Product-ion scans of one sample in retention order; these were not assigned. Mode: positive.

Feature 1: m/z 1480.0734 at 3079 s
759.6337 (100)
758.6340 (99)
721.5963 (84)
720.6259 (82)
760.6931 (26)
722.7532 (17)
735.6487 (11)
746.7029 (11)
773.7000 (11)
772.6681 (10)
747.6547 (10)
942.8016 (8)
733.7159 (8)
734.7900 (8)

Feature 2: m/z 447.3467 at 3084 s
289.0505 (100)
141.1726 (58)
390.3784 (31)
307.2849 (24)
432.2592 (9)
431.2521 (7)
155.1291 (5)
387.9967 (5)

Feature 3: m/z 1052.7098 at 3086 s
1034.5502 (100)
870.8358 (93)
990.5789 (90)
479.3457 (84)
924.7535 (80)
528.4764 (80)
478.2620 (73)
933.7043 (72)
801.6451 (60)
575.5839 (53)
992.7998 (52)
758.4730 (46)
854.8676 (43)
362.2754 (42)

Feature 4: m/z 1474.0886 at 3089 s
716.6288 (100)
758.6118 (79)
759.6142 (20)
714.6971 (17)
941.7200 (16)
730.7506 (14)
732.6500 (10)
715.6515 (9)
742.6640 (9)
772.7424 (9)
733.6761 (8)
1414.9645 (8)
741.7476 (7)
760.7300 (6)

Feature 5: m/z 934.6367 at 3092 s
874.7811 (100)
904.2635 (41)
916.8438 (31)
575.0394 (29)
652.3549 (27)
625.8390 (22)
873.8939 (20)
878.6132 (19)
229.8503 (17)
875.9558 (14)
919.6935 (14)
684.2812 (13)
845.0698 (13)
309.2687 (13)

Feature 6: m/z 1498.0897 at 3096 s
740.6066 (100)
758.6101 (84)
766.6625 (63)
732.6217 (30)
759.6487 (29)
741.6234 (25)
767.6898 (23)
1439.1812 (12)
733.7023 (11)
772.6808 (10)
780.6704 (9)
754.6479 (9)
792.7357 (8)
706.6980 (8)

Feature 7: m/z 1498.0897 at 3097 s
740.5969 (100)
758.7179 (83)
766.6107 (65)
732.6345 (34)
754.6272 (16)
759.6678 (9)
772.6532 (9)
808.7386 (8)
780.6752 (8)
792.5750 (8)
782.6500 (7)
690.6715 (6)
716.6529 (6)
941.6273 (6)

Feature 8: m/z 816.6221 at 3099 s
675.5942 (100)
718.6239 (43)
184.0962 (34)
798.9226 (26)
757.5491 (14)
756.7598 (12)
717.8171 (9)
727.7831 (7)
614.4558 (7)
532.6303 (7)
630.6577 (7)
631.7230 (5)
720.2076 (5)
658.0790 (5)

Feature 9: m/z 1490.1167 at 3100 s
758.6008 (100)
732.5781 (94)
746.6885 (17)
772.6107 (17)
941.6320 (7)
1431.1780 (5)
915.7467 (5)
759.5580 (3)
784.6603 (2)
733.7791 (2)
730.6515 (1)
843.7368 (1)

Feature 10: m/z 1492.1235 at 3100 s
759.6456 (100)
733.6345 (91)
758.6421 (82)
732.6497 (77)
760.6165 (33)
734.6239 (25)
773.6680 (16)
747.6321 (15)
746.6178 (13)
772.6932 (13)
942.7426 (8)
1432.2198 (7)
916.6195 (5)
915.6477 (5)

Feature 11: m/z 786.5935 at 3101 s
184.0128 (100)
185.0581 (16)
186.0435 (6)
503.1429 (4)
524.4679 (3)
603.7537 (2)
727.6655 (2)
523.3677 (2)
349.1047 (1)
506.4238 (1)
505.3964 (1)

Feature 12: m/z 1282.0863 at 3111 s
1265.0917 (100)
801.1475 (61)
601.1171 (56)
573.1091 (36)
773.0721 (26)
701.2008 (12)
1198.6747 (7)
673.1752 (6)
538.3625 (6)
1263.4174 (6)
1168.9697 (5)
602.2598 (4)
760.6458 (4)
784.4019 (3)

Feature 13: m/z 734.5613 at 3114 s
184.0199 (100)
185.1279 (16)
514.1790 (2)
496.5251 (2)
186.0659 (1)
293.1105 (1)

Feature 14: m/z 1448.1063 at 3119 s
758.5970 (100)
690.6028 (81)
772.6333 (15)
704.6019 (10)
941.6840 (8)
1389.1328 (6)
873.6364 (4)
759.3682 (2)
775.7205 (2)
716.5887 (2)

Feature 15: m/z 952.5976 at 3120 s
936.2672 (100)
925.2371 (84)
799.5861 (62)
662.2975 (55)
311.1288 (47)
626.2179 (46)
483.1771 (45)
693.4666 (44)
906.7548 (40)
490.2694 (35)
873.4510 (35)
661.1043 (34)
368.2648 (33)
913.1627 (32)

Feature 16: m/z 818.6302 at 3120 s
184.1319 (100)
720.5785 (52)
673.0608 (33)
760.1918 (23)
637.3937 (21)
635.4159 (19)
552.3199 (15)
666.3197 (12)
612.6132 (10)
800.5482 (10)
536.5651 (9)
525.5507 (9)
518.4556 (9)
381.3052 (9)

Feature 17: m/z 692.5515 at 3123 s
184.0058 (100)
185.0346 (26)
186.1288 (11)
649.6241 (3)
452.3950 (3)
450.4764 (2)
353.2374 (2)
482.4336 (2)
352.1985 (1)
648.6754 (1)
451.3244 (1)
520.7816 (1)
592.6136 (1)
345.2950 (1)

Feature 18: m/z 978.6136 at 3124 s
784.8109 (100)
960.4065 (22)
731.4114 (17)
404.1280 (11)
961.6775 (11)
925.8665 (10)
722.5128 (10)
562.1649 (8)
933.3575 (8)
920.0173 (7)
822.3779 (7)
830.7070 (6)
639.8686 (6)
924.6610 (6)

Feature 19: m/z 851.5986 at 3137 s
833.8068 (100)
666.6097 (81)
667.6315 (57)
808.6571 (55)
753.6481 (41)
629.4013 (40)
767.9779 (39)
606.6912 (37)
383.2830 (34)
668.3961 (32)
634.7904 (31)
622.2965 (29)
567.3025 (29)
729.8710 (27)

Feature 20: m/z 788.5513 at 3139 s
603.5897 (100)
647.5927 (95)
745.5308 (88)
184.0187 (27)
690.6033 (8)
729.5986 (7)
185.0173 (6)
186.0676 (6)
665.5809 (6)
746.3433 (2)
770.7039 (2)
506.4086 (2)
625.6661 (2)
648.7038 (2)

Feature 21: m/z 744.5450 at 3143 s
603.5920 (100)
602.6098 (23)
183.9956 (23)
601.6816 (8)
185.0063 (4)
684.6125 (1)
685.6045 (1)

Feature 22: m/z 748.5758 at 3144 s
184.0062 (100)
185.0046 (26)
624.5171 (11)
186.0181 (6)
623.5414 (5)
390.3564 (3)
730.6038 (2)
364.3244 (1)
388.3456 (1)

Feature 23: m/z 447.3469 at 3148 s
289.0878 (100)
141.0695 (85)
307.1761 (40)
149.0858 (6)
429.2951 (3)
151.0882 (2)
389.4505 (2)
295.2103 (1)
297.2614 (1)

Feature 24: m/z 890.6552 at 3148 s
831.6781 (100)
707.5740 (32)
873.1001 (22)
854.6226 (16)
830.5803 (16)
470.1852 (14)
835.4636 (14)
584.7585 (11)
807.5854 (11)
705.8164 (9)
628.4235 (8)
609.2388 (8)
792.8409 (8)
546.3594 (6)

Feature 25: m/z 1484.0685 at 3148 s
184.0730 (100)
601.5181 (55)
1297.5592 (13)
1298.5931 (10)
185.0765 (8)
124.9994 (6)
1262.7314 (4)
1259.7103 (4)
1220.4911 (4)
811.2382 (4)
570.0012 (4)
900.3329 (4)
235.7853 (4)
418.9037 (4)

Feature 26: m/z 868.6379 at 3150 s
183.9689 (100)
809.5837 (81)
608.5134 (36)
465.3409 (34)
586.7201 (20)
563.6041 (16)
808.5046 (12)
604.3382 (11)
502.1438 (9)
584.2704 (8)
490.5002 (7)
257.0211 (6)
480.3111 (5)
401.2321 (4)

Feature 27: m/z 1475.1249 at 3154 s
784.6479 (100)
690.6132 (73)
716.6282 (43)
785.6521 (39)
758.6440 (38)
691.6257 (27)
759.6326 (15)
717.5768 (14)
798.6716 (13)
704.6138 (12)
967.7223 (8)
772.5875 (6)
1416.2067 (6)
799.7292 (5)

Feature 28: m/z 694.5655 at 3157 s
184.0731 (100)
185.0768 (28)
186.0775 (13)
124.9999 (2)
104.1073 (1)

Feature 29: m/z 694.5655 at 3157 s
184.0011 (100)
185.0035 (34)
186.0120 (14)
677.6037 (2)

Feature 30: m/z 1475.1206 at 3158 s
692.6484 (100)
784.6439 (79)
785.6500 (33)
693.6177 (28)
798.6852 (17)
967.6971 (11)
706.6237 (10)
691.7906 (8)
799.6844 (7)
786.6339 (6)
759.6356 (5)
717.6215 (5)
760.6545 (5)
690.6317 (5)

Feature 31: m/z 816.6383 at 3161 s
183.9762 (100)
550.5154 (21)
506.4665 (16)
718.6860 (12)
757.5187 (10)
798.7518 (5)
488.4742 (4)
482.4176 (3)
675.6790 (2)
633.4510 (2)
704.8781 (2)
773.5760 (2)
800.1145 (2)
631.8760 (2)

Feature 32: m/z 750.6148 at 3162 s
184.0730 (100)
386.2771 (66)
387.2801 (52)
385.2736 (30)
185.0766 (29)
186.0774 (26)
365.2643 (14)
364.2601 (11)
366.2689 (6)
187.0802 (5)
267.2879 (5)
652.4813 (5)
119.0851 (3)
266.2831 (3)

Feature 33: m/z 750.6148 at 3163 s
365.2760 (100)
184.0626 (96)
366.3896 (95)
732.6455 (94)
691.6533 (56)
186.0334 (50)
364.3316 (29)
385.1871 (29)
185.0651 (28)
652.6079 (25)
386.3514 (23)
387.4371 (19)
509.4067 (16)
284.3540 (16)

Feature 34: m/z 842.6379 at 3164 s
657.6500 (100)
184.0388 (62)
783.6337 (28)
824.6362 (25)
533.7015 (14)
782.5424 (12)
784.6935 (12)
482.3498 (7)
825.5630 (6)
518.1732 (5)
685.4680 (5)
462.4754 (4)
575.1959 (4)
630.7172 (4)

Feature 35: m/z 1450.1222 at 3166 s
692.6226 (100)
758.6233 (85)
772.6293 (16)
941.7206 (13)
691.7958 (13)
706.6584 (12)
759.6071 (9)
690.6302 (8)
1391.1572 (7)
693.2350 (4)
733.7004 (4)
716.6366 (4)
875.7574 (4)
704.6860 (3)

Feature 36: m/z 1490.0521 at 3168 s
601.5264 (100)
748.5737 (82)
742.5482 (81)
758.6003 (37)
732.5870 (26)
784.5973 (18)
964.7888 (16)
364.1830 (15)
706.6249 (13)
385.2811 (12)
746.5856 (12)
773.6873 (11)
772.7056 (11)
747.6298 (9)

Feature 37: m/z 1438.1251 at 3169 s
692.5787 (100)
746.5934 (81)
760.6257 (14)
706.6174 (11)
929.6296 (10)
691.7510 (8)
747.6851 (8)
690.5934 (5)
1379.2329 (4)
875.7848 (3)
831.7743 (2)
705.6850 (2)
777.7786 (1)
748.5504 (1)

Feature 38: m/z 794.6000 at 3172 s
184.0589 (100)
735.5778 (86)
185.0309 (26)
611.5680 (16)
186.0402 (9)
653.7064 (6)
736.4006 (5)
614.7289 (3)
696.6082 (3)
632.6310 (1)
483.5056 (1)

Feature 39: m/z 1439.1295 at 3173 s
693.5947 (100)
692.5923 (87)
747.6276 (67)
746.6042 (56)
694.5841 (32)
748.6976 (21)
761.7021 (16)
706.5906 (10)
930.6665 (10)
760.7399 (9)
707.7954 (8)
931.7994 (8)
929.7770 (7)
876.7516 (6)

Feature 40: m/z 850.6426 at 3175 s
791.5941 (100)
752.6598 (76)
667.4658 (70)
768.6791 (61)
665.6221 (56)
832.6892 (37)
763.6843 (25)
184.1092 (21)
566.3601 (18)
504.3377 (13)
710.6830 (13)
751.5576 (12)
262.0829 (11)
807.1527 (10)

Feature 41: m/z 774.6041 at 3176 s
183.9978 (100)
185.0198 (26)
756.6129 (4)
388.2885 (3)
633.5452 (3)
185.8851 (3)
510.4571 (2)
591.6543 (2)
414.2965 (2)
589.5531 (2)
462.2706 (2)
369.2404 (2)
491.4340 (2)
597.7773 (1)

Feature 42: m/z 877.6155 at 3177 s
414.3372 (100)
691.2902 (99)
818.9365 (88)
821.4625 (81)
841.4377 (80)
843.0935 (76)
789.5701 (68)
834.7515 (55)
593.6675 (53)
862.4307 (50)
529.3000 (45)
464.4110 (42)
790.6320 (24)
859.4495 (21)

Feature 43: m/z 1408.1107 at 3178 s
692.6239 (100)
716.5679 (73)
730.6333 (13)
706.6660 (12)
899.6595 (10)
1349.0940 (6)
875.7964 (5)
691.7937 (4)
717.6482 (4)
718.6768 (3)
690.6041 (3)
693.2782 (3)
777.7611 (2)

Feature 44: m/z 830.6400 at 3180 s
771.6267 (100)
534.2668 (84)
535.3344 (46)
184.0286 (27)
521.2775 (24)
798.3130 (20)
520.3378 (18)
489.1430 (15)
812.6307 (15)
519.3492 (15)
648.2045 (14)
533.2755 (14)
541.4109 (14)
488.1604 (11)

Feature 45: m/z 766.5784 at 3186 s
184.0415 (100)
626.5514 (33)
669.5032 (30)
184.9920 (13)
527.4474 (12)
526.3563 (4)
625.6843 (3)
480.4813 (2)
481.3770 (2)

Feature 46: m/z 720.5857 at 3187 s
184.0291 (100)
185.0160 (19)
186.0424 (8)
677.5353 (1)

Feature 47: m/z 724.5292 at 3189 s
724.5328 (100)
679.7922 (16)
600.5330 (12)
694.1232 (10)
669.4530 (10)
364.2297 (9)
682.1334 (7)
690.6621 (7)
571.3090 (7)
562.7012 (6)
627.5079 (6)
373.9858 (4)
625.5620 (3)

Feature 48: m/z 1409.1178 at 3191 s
692.5944 (100)
718.6460 (87)
693.5710 (34)
717.6868 (27)
716.6340 (18)
706.6270 (14)
732.6351 (11)
875.6710 (8)
694.6019 (8)
901.6990 (7)
1351.1957 (6)
719.6561 (4)
730.7048 (4)
731.6543 (4)

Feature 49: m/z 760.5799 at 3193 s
184.0299 (100)
185.1008 (14)
662.5209 (9)
637.5060 (6)
176.9531 (3)
717.4331 (2)
696.9073 (2)
507.6831 (1)

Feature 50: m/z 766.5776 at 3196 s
625.5688 (100)
184.0192 (96)
526.3677 (10)
668.6350 (10)
480.4090 (3)
626.4958 (1)

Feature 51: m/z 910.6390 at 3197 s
850.5199 (100)
628.3177 (44)
504.4301 (35)
727.8466 (33)
892.8083 (32)
502.5604 (27)
851.6213 (24)
823.7861 (17)
650.7893 (14)
529.2925 (13)
571.3289 (12)
852.4979 (12)
828.7360 (11)
875.6884 (10)

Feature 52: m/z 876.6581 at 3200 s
794.7916 (100)
817.5209 (46)
691.7812 (44)
605.6200 (42)
693.4154 (35)
859.8031 (16)
818.1982 (15)
790.3976 (14)
858.9175 (13)
690.7419 (12)
653.8017 (12)
343.1072 (11)
692.7766 (9)
831.6550 (7)

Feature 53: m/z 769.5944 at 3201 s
183.9787 (100)
710.5699 (44)
628.6331 (21)
185.1479 (21)
671.6221 (19)
709.4111 (3)
482.4140 (3)
186.1195 (3)
626.7119 (3)
187.0541 (2)
586.5584 (2)
529.5785 (2)
485.1928 (2)
629.9297 (2)

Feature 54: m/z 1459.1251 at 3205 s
718.6666 (100)
742.6552 (72)
692.6292 (45)
768.6296 (25)
693.6194 (24)
767.6367 (23)
766.6028 (18)
756.6763 (14)
732.6959 (13)
925.8040 (11)
743.6536 (11)
717.7930 (10)
716.6475 (10)
1401.2750 (7)

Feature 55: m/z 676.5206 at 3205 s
658.7332 (100)
293.1797 (90)
655.2293 (80)
606.3857 (75)
660.2850 (71)
621.7829 (69)

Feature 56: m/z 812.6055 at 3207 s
184.0604 (100)
769.5640 (37)
725.5128 (34)
184.9540 (33)
753.6604 (24)
714.7366 (22)
605.7332 (19)
503.3134 (19)
627.6680 (15)
207.9910 (15)
186.0477 (7)
524.4666 (7)
768.4630 (7)
794.5950 (7)

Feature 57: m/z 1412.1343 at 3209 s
719.6703 (100)
693.6399 (81)
692.6479 (78)
718.6581 (71)
720.7019 (28)
694.6940 (26)
707.6993 (15)
733.7197 (14)
706.6902 (13)
732.7208 (11)
1352.2266 (7)
876.7159 (7)
902.7106 (7)
875.7849 (6)

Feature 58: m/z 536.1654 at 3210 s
299.0615 (100)
281.0509 (71)
149.0448 (55)
415.0366 (49)
344.9764 (23)
359.0282 (17)
167.0553 (14)
221.0842 (12)
223.0634 (11)
341.0176 (10)
239.0948 (6)
326.9659 (5)
225.0425 (4)
355.0701 (3)

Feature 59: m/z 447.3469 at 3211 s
289.2015 (100)
141.1155 (91)
288.0331 (21)
307.1948 (21)
429.5052 (14)
431.2846 (10)
437.9222 (7)
166.9351 (7)
337.1714 (6)
237.2202 (6)
394.2343 (5)
249.2887 (5)
377.1523 (4)
149.0934 (4)

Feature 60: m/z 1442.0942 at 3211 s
718.6603 (100)
720.6536 (34)
722.6030 (25)
721.7419 (23)
706.6470 (19)
719.6400 (18)
723.6427 (15)
734.7786 (14)
601.5890 (14)
735.9593 (12)
694.6534 (11)
768.6654 (10)
627.6060 (8)
1096.1772 (8)

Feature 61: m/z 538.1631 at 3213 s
301.0590 (100)
149.0448 (94)
299.0614 (90)
417.0340 (88)
283.0481 (70)
281.0509 (65)
300.0622 (41)
346.9738 (31)
282.0513 (31)
151.0415 (27)
167.0553 (23)
361.0268 (21)
223.0645 (15)
344.9760 (14)

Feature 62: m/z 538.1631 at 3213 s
521.1173 (100)
505.1352 (34)
283.0261 (11)
281.0348 (7)
282.0481 (4)
504.3008 (2)

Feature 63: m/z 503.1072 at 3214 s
149.0449 (100)
299.0616 (60)
281.0510 (47)
344.9766 (46)
167.0554 (26)
415.0372 (19)
221.0844 (17)
359.0283 (15)
239.0950 (9)
341.0175 (9)
326.9659 (9)
147.0657 (3)
399.0035 (1)
225.0418 (1)

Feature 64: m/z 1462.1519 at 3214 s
718.6204 (100)
744.6681 (63)
719.6365 (53)
743.6484 (42)
742.6177 (32)
769.6602 (18)
768.7732 (15)
732.6669 (14)
692.6427 (14)
693.6326 (13)
720.6196 (13)
757.6653 (9)
758.6105 (8)
901.6215 (8)

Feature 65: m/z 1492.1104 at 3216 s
718.6608 (100)
719.5648 (88)
773.6072 (84)
772.6981 (66)
734.5776 (40)
720.5859 (36)
758.6424 (30)
774.6688 (23)
956.7787 (21)
787.7017 (15)
1432.3829 (13)
768.6862 (13)
732.7852 (11)
733.8098 (11)

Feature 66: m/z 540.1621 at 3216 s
301.0592 (100)
149.0449 (75)
283.0481 (71)
151.0416 (55)
419.0324 (48)
303.0564 (43)
302.0596 (33)
299.0615 (29)
300.0624 (25)
285.0457 (25)
346.9737 (25)
348.9715 (23)
281.0508 (22)
284.0487 (21)

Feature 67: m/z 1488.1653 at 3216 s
769.6692 (100)
719.6407 (88)
768.6476 (83)
718.6812 (71)
770.6616 (22)
783.6760 (16)
720.6469 (16)
782.7128 (12)
732.6459 (12)
733.6499 (12)
744.6614 (9)
1428.2216 (9)
952.6752 (8)
902.7609 (7)

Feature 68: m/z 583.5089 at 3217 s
279.3362 (100)
343.3647 (42)
565.4327 (32)
183.0573 (28)
553.4882 (25)
547.6650 (24)
413.3235 (22)
419.3326 (22)
493.4553 (21)
203.1466 (18)
229.2910 (17)
319.0585 (16)
439.3904 (15)
285.2527 (15)

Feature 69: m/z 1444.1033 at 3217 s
719.6721 (100)
718.7020 (79)
1097.2205 (21)
720.6485 (21)
629.7064 (20)
769.7148 (16)
737.6636 (16)
1425.7917 (14)
734.5415 (11)
434.3704 (10)
754.6207 (8)
391.4513 (8)
1038.5856 (6)
690.7074 (5)

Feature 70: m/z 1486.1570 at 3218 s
768.6659 (100)
718.6010 (89)
782.6734 (16)
732.6464 (12)
1427.2219 (7)
951.7510 (7)
901.6544 (6)
744.6698 (5)
769.6882 (5)
767.7371 (5)
742.7439 (5)
719.6461 (4)
692.6986 (3)
766.7115 (3)

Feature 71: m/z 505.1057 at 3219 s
149.0448 (100)
417.0334 (53)
301.0589 (49)
346.9740 (37)
299.0611 (34)
283.0480 (32)
281.0507 (31)
151.0416 (30)
167.0551 (23)
300.0616 (18)
361.0245 (17)
221.0837 (16)
150.0438 (15)
282.0507 (13)

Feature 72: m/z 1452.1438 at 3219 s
718.6467 (100)
734.5909 (75)
732.6230 (17)
748.7263 (15)
917.7432 (11)
1393.2261 (7)
901.7119 (5)
718.0154 (4)
719.6068 (3)
760.6913 (2)
692.7385 (2)
759.9083 (2)
735.6895 (1)
803.6865 (1)

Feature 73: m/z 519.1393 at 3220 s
299.0612 (100)
149.0448 (75)
281.0508 (73)
344.9761 (36)
167.0555 (20)
415.0396 (19)
221.0845 (15)
359.0274 (14)
223.0626 (12)
239.0955 (8)
326.9664 (6)
341.0150 (5)
147.0644 (4)
225.0434 (4)

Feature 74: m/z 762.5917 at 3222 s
184.0310 (100)
185.0340 (31)
186.0288 (10)
719.4624 (5)

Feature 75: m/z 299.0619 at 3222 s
184.0712 (100)
115.8359 (96)
156.0557 (85)
117.0161 (83)
98.1191 (82)
256.7376 (80)
101.0154 (80)
238.9679 (75)
204.0979 (74)
238.9802 (73)

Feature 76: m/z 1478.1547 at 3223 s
718.6290 (100)
760.6335 (78)
744.6600 (32)
734.5764 (28)
774.6763 (16)
732.6915 (12)
943.7528 (10)
735.6118 (9)
743.6262 (8)
1419.2225 (7)
742.7221 (5)
758.6498 (5)
748.6785 (5)
717.8998 (5)

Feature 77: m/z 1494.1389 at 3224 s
760.6098 (100)
734.6624 (89)
748.6368 (14)
774.6841 (13)
917.6904 (7)
943.7596 (6)
1435.2148 (4)
761.6739 (3)
735.7462 (2)
758.7725 (2)
732.7877 (1)
819.7318 (1)
845.7998 (1)
749.5726 (1)

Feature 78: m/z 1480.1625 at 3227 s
719.6439 (100)
718.6317 (96)
761.6399 (74)
760.6542 (58)
745.6544 (26)
744.6516 (21)
720.6304 (19)
734.6217 (16)
775.6280 (15)
762.6702 (13)
735.6047 (13)
774.6069 (12)
732.6263 (11)
944.7017 (11)

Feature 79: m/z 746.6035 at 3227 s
184.0269 (100)
703.5347 (97)
185.0993 (21)
605.6272 (17)
386.3435 (12)
623.6744 (9)
481.2644 (7)
186.0556 (7)
704.4484 (5)
463.2889 (2)
163.9553 (2)
728.6091 (1)
506.4725 (1)
490.6802 (1)

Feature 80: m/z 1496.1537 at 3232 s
761.6385 (100)
735.6681 (92)
760.6562 (85)
734.6680 (78)
762.6428 (23)
736.6492 (18)
749.6736 (14)
775.6493 (14)
748.6443 (13)
774.6405 (12)
944.7209 (7)
1436.1338 (7)
918.7332 (6)
917.6492 (4)

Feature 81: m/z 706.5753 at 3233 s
706.5779 (100)
266.2919 (67)
184.0227 (52)
561.7266 (5)
268.3284 (5)
583.5570 (5)
663.5769 (2)
420.3444 (2)
267.2190 (2)
402.3065 (1)
582.6215 (1)
269.2328 (1)
552.6438 (1)
608.6858 (1)

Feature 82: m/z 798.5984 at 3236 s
739.5642 (100)
184.0150 (81)
742.8687 (4)
606.7391 (4)
615.7296 (4)
740.3495 (4)
518.6517 (3)
780.6475 (2)
618.7798 (2)

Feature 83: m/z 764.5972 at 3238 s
184.0732 (100)
186.0776 (46)
185.0769 (42)
187.0811 (10)
124.9999 (3)
188.0821 (2)
146.9818 (2)
104.1068 (1)

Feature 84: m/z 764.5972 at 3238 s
184.0734 (100)
185.9534 (62)
705.5790 (52)
184.9856 (49)
667.6034 (22)
666.7312 (8)
735.7222 (7)
187.0218 (7)
706.6056 (4)
559.5460 (4)
581.6076 (4)
188.0742 (3)
227.0557 (2)
500.3690 (2)

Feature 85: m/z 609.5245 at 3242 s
279.3273 (100)
591.5566 (57)
305.3257 (36)
269.2077 (20)
517.6814 (19)
311.2871 (13)
535.5979 (13)
445.4124 (13)
227.0852 (11)
175.2247 (10)
409.4690 (10)
331.3424 (10)
187.1818 (9)
555.5644 (8)

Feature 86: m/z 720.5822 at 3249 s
184.0360 (100)
185.0543 (29)
186.0928 (11)
484.0392 (3)
537.5679 (1)

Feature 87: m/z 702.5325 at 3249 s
364.2833 (100)
365.3327 (90)
366.2367 (66)
684.6701 (60)
338.3175 (41)
561.5765 (28)
337.2271 (22)
339.3163 (18)
390.0300 (7)
184.0145 (6)
363.4447 (5)
375.2450 (5)
503.3314 (5)
572.1616 (4)

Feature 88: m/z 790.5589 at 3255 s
184.0729 (100)
185.0772 (16)
186.0777 (16)
146.9814 (15)
731.4993 (12)
607.5065 (9)
605.5488 (7)
309.0232 (4)
507.6564 (4)
650.9287 (4)
639.6772 (4)
581.1269 (3)
580.4644 (3)
122.9012 (3)

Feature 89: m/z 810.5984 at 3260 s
183.9654 (100)
751.5616 (95)
627.6121 (17)
750.6801 (13)
625.5760 (7)
626.6289 (3)
792.8352 (3)
752.6307 (2)
504.3805 (2)
554.4364 (2)
712.8284 (2)
185.9813 (1)
418.4867 (1)
215.8849 (1)

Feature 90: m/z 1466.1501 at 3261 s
760.6548 (100)
706.7858 (87)
719.7576 (35)
774.8552 (30)
761.5700 (28)
745.6877 (20)
720.6370 (18)
705.9522 (18)
718.7921 (16)
1406.4176 (14)
943.5548 (13)
741.9246 (12)
1407.6202 (12)
889.7740 (11)

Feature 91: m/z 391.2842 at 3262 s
293.3032 (100)
391.2800 (71)
149.0232 (24)
109.1015 (1)
95.0854 (1)
106.9216 (1)

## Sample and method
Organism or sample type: Homo sapiens
Acquired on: LTQ Orbitrap Velos
Extract: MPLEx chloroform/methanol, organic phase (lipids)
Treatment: mock infection
Material: cultured lung cells, lipid extract
Method: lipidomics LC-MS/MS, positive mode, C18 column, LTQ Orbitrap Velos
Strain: Calu-3
Time: 12 h
Data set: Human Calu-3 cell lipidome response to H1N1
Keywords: omics, lipidomics, H7N9
